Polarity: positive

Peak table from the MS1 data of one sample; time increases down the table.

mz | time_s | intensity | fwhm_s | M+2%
714.555 | 1117 | 6.1e0 | 8 | -
117.962 | 1118 | 2.1e1 | 8 | -
445.750 | 1118 | 1.6e1 | 8 | -
342.813 | 1118 | 1.1e1 | 6 | -
552.640 | 1118 | 7.1e0 | 9 | -
435.734 | 1119 | 9.4e0 | 8 | -
326.842 | 1119 | 7.1e0 | 11 | -
127.966 | 1119 | 5.1e0 | 10 | -
183.966 | 1121 | 9.1e0 | 4 | -
107.950 | 1121 | 6.9e0 | 9 | -
147.949 | 1122 | 2.4e1 | 18 | -
118.941 | 1122 | 8.1e0 | 19 | -
534.793 | 1122 | 6.1e0 | 8 | -
299.079 | 1122 | 5.1e0 | 9 | -
103.962 | 1123 | 1.8e1 | 38 | -
102.961 | 1123 | 1.4e1 | 8 | -
344.808 | 1123 | 1.1e1 | 13 | -
156.969 | 1124 | 1.6e1 | 11 | -
403.741 | 1124 | 1.3e1 | 6 | -
304.854 | 1125 | 2.1e1 | 9 | -
385.836 | 1125 | 2.0e1 | 5 | -
110.978 | 1126 | 1.6e1 | 14 | -
296.857 | 1126 | 8.1e0 | 13 | -
387.829 | 1126 | 6.1e0 | 8 | -
281.047 | 1127 | 2.4e1 | 35 | -
113.936 | 1127 | 1.0e1 | 6 | -
340.810 | 1127 | 8.1e0 | 9 | -
437.739 | 1127 | 7.1e0 | 8 | -
163.935 | 1128 | 1.4e1 | 12 | -
188.975 | 1128 | 1.4e1 | 18 | -
302.847 | 1128 | 1.3e1 | 8 | -
487.731 | 1128 | 1.0e1 | 7 | -
109.967 | 1128 | 6.1e0 | 8 | -
142.960 | 1129 | 2.1e1 | 35 | -
117.980 | 1129 | 1.3e1 | 12 | -
285.828 | 1129 | 1.2e1 | 8 | -
444.757 | 1129 | 9.1e0 | 8 | -
153.124 | 1129 | 6.7e0 | 8 | -
144.961 | 1130 | 2.2e1 | 24 | -
265.862 | 1130 | 1.5e1 | 7 | -
381.831 | 1130 | 1.2e1 | 8 | -
119.977 | 1130 | 5.1e0 | 7 | -
147.952 | 1131 | 3.1e1 | 8 | -
223.988 | 1131 | 9.6e0 | 8 | -
142.992 | 1132 | 3.2e1 | 12 | -
433.731 | 1132 | 8.1e0 | 6 | -
161.968 | 1134 | 1.9e1 | 33 | -
156.962 | 1134 | 1.1e1 | 13 | -
195.907 | 1134 | 8.1e0 | 10 | -
224.062 | 1134 | 5.1e0 | 4 | -
453.765 | 1135 | 7.1e0 | 9 | -
163.942 | 1136 | 1.8e1 | 7 | -
385.831 | 1136 | 1.3e1 | 8 | -
388.835 | 1136 | 8.1e0 | 7 | -
298.086 | 1137 | 1.4e1 | 7 | -
236.936 | 1137 | 8.1e0 | 8 | -
157.965 | 1137 | 7.1e0 | 11 | -
105.959 | 1137 | 7.0e0 | 6 | -
112.957 | 1138 | 8.1e0 | 13 | -
360.833 | 1138 | 6.1e0 | 5 | -
113.963 | 1139 | 2.0e1 | 15 | -
343.809 | 1139 | 1.5e1 | 13 | -
381.838 | 1139 | 7.7e0 | 7 | -
165.982 | 1139 | 5.1e0 | 13 | -
405.746 | 1140 | 1.3e1 | 8 | -
386.832 | 1141 | 1.7e1 | 9 | -
116.949 | 1141 | 1.6e1 | 20 | -
359.825 | 1141 | 8.1e0 | 7 | -
346.807 | 1141 | 7.1e0 | 8 | -
246.864 | 1141 | 5.1e0 | 10 | -
118.938 | 1142 | 9.1e0 | 12 | -
802.463 | 1142 | 6.1e0 | 6 | -
667.550 | 1142 | 5.1e0 | 7 | -
384.840 | 1143 | 2.0e1 | 9 | -
195.910 | 1143 | 1.6e1 | 19 | -
400.752 | 1143 | 1.0e1 | 8 | -
332.841 | 1143 | 9.1e0 | 6 | -
257.844 | 1143 | 8.0e0 | 5 | -
135.942 | 1144 | 1.4e1 | 6 | -
299.076 | 1144 | 1.2e1 | 13 | -
126.970 | 1144 | 8.1e0 | 8 | -
179.070 | 1144 | 8.1e0 | 7 | -
147.947 | 1145 | 3.3e1 | 19 | -
100.960 | 1145 | 2.5e1 | 16 | -
144.965 | 1145 | 2.4e1 | 12 | -
282.046 | 1145 | 8.1e0 | 16 | -
119.968 | 1145 | 7.1e0 | 7 | -
423.899 | 1146 | 7.1e0 | 16 | -
116.951 | 1147 | 1.9e1 | 12 | -
342.813 | 1147 | 1.7e1 | 4 | -
377.852 | 1147 | 1.3e1 | 8 | -
300.856 | 1147 | 1.0e1 | 8 | -
110.976 | 1147 | 8.4e0 | 11 | -
467.724 | 1147 | 6.1e0 | 8 | -
455.747 | 1147 | 5.1e0 | 13 | -
163.936 | 1148 | 1.7e1 | 8 | -
408.761 | 1148 | 1.2e1 | 9 | -
149.952 | 1148 | 8.1e0 | 20 | -
404.738 | 1148 | 7.1e0 | 6 | -
159.963 | 1149 | 1.5e1 | 15 | -
343.813 | 1149 | 1.2e1 | 5 | -
128.031 | 1149 | 1.0e1 | 39 | -
179.063 | 1149 | 7.1e0 | 7 | -
106.992 | 1149 | 5.1e0 | 18 | -
223.064 | 1150 | 2.5e1 | 21 | -
382.842 | 1150 | 1.8e1 | 7 | -
153.120 | 1150 | 6.8e0 | 9 | -
120.944 | 1150 | 5.1e0 | 9 | -
423.899 | 1151 | 7.1e0 | 16 | -
243.896 | 1151 | 5.1e0 | 9 | -
117.977 | 1152 | 1.6e1 | 12 | -
103.966 | 1152 | 1.5e1 | 12 | -
382.830 | 1152 | 1.2e1 | 8 | -
427.744 | 1152 | 7.1e0 | 8 | -
341.813 | 1153 | 1.9e1 | 6 | -
244.879 | 1153 | 1.3e1 | 11 | -
105.964 | 1153 | 8.1e0 | 6 | -
108.962 | 1154 | 1.9e1 | 5 | -
138.969 | 1154 | 1.3e1 | 7 | -
429.746 | 1154 | 6.1e0 | 7 | -
107.948 | 1155 | 8.9e0 | 12 | -
127.967 | 1155 | 5.6e0 | 8 | -
195.912 | 1156 | 1.6e1 | 10 | -
252.861 | 1156 | 1.0e1 | 4 | -
298.855 | 1157 | 1.2e1 | 11 | -
283.045 | 1157 | 8.1e0 | 7 | -
236.937 | 1157 | 7.1e0 | 8 | -
610.621 | 1157 | 4.1e0 | 5 | -
406.754 | 1159 | 1.4e1 | 13 | -
163.940 | 1159 | 1.4e1 | 8 | -
340.804 | 1159 | 1.2e1 | 9 | -
156.968 | 1159 | 1.1e1 | 5 | -
260.886 | 1159 | 1.0e1 | 10 | -
153.129 | 1159 | 8.1e0 | 6 | -
153.954 | 1159 | 6.1e0 | 12 | -
384.836 | 1160 | 1.7e1 | 7 | -
102.967 | 1161 | 1.4e1 | 5 | -
299.077 | 1161 | 9.1e0 | 9 | -
437.756 | 1161 | 7.1e0 | 9 | -
407.748 | 1162 | 9.6e0 | 7 | -
223.985 | 1162 | 8.1e0 | 6 | -
142.961 | 1163 | 1.6e1 | 10 | -
116.956 | 1164 | 1.9e1 | 13 | -
129.953 | 1164 | 5.1e0 | 6 | -
655.557 | 1165 | 6.1e0 | 9 | -
